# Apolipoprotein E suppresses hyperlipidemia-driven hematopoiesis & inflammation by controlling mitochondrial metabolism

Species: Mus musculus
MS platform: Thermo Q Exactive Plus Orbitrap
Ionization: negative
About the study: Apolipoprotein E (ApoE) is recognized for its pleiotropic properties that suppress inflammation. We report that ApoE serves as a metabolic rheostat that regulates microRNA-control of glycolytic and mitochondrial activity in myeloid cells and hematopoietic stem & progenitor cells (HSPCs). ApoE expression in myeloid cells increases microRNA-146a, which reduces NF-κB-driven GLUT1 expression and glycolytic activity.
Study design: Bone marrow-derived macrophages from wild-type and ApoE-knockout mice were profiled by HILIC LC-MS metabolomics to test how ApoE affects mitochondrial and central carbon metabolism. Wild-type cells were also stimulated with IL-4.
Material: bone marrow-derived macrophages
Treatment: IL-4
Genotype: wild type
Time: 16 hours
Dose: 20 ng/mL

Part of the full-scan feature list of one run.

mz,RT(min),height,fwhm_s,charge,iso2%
386.745,8.82,3.0e5,31,-,-
593.023,8.82,2.1e5,23,-,-
447.035,8.82,2.1e5,10,-,-
236.021,8.82,1.6e5,10,-,-
829.544,8.84,5.3e5,15,2,-
755.995,8.84,4.2e5,10,-,-
353.008,8.84,4.1e5,10,-,-
123.955,8.84,4.0e5,13,-,-
123.970,8.84,4.0e5,16,-,-
123.863,8.84,2.9e5,15,-,-
511.975,8.84,2.5e5,10,-,-
747.540,8.84,2.5e5,15,-,-
468.757,8.84,1.8e5,44,-,-
207.010,8.84,1.8e5,11,-,-
70.451,8.84,1.7e5,21,-,-
365.032,8.84,1.6e5,10,-,-
463.013,8.84,1.6e5,16,-,-
183.963,8.87,1.3e6,16,-,-
125.007,8.87,1.1e6,15,-,-
345.973,8.87,8.9e5,15,-,-
263.969,8.87,6.2e5,15,-,-
125.005,8.87,4.8e5,13,-,-
517.014,8.87,4.6e5,11,-,-
435.011,8.87,4.5e5,11,-,-
789.045,8.87,4.3e5,13,-,-
599.017,8.87,3.8e5,11,-,-
273.000,8.87,3.7e5,10,-,-
135.045,8.87,3.3e5,85,-,-
429.973,8.87,3.3e5,11,-,-
681.025,8.87,3.3e5,11,-,-
304.964,8.87,2.2e5,16,-,-
124.012,8.90,1.1e6,15,-,-
862.043,8.90,7.6e5,13,-,-
124.004,8.90,7.1e5,8,-,-
79.957,8.90,6.6e5,7,-,-
124.059,8.90,5.3e5,16,-,-
310.115,8.90,4.3e5,8,-,-
124.044,8.90,4.2e5,13,-,-
146.046,8.90,3.7e5,6,-,-
219.046,8.90,3.4e5,11,-,-
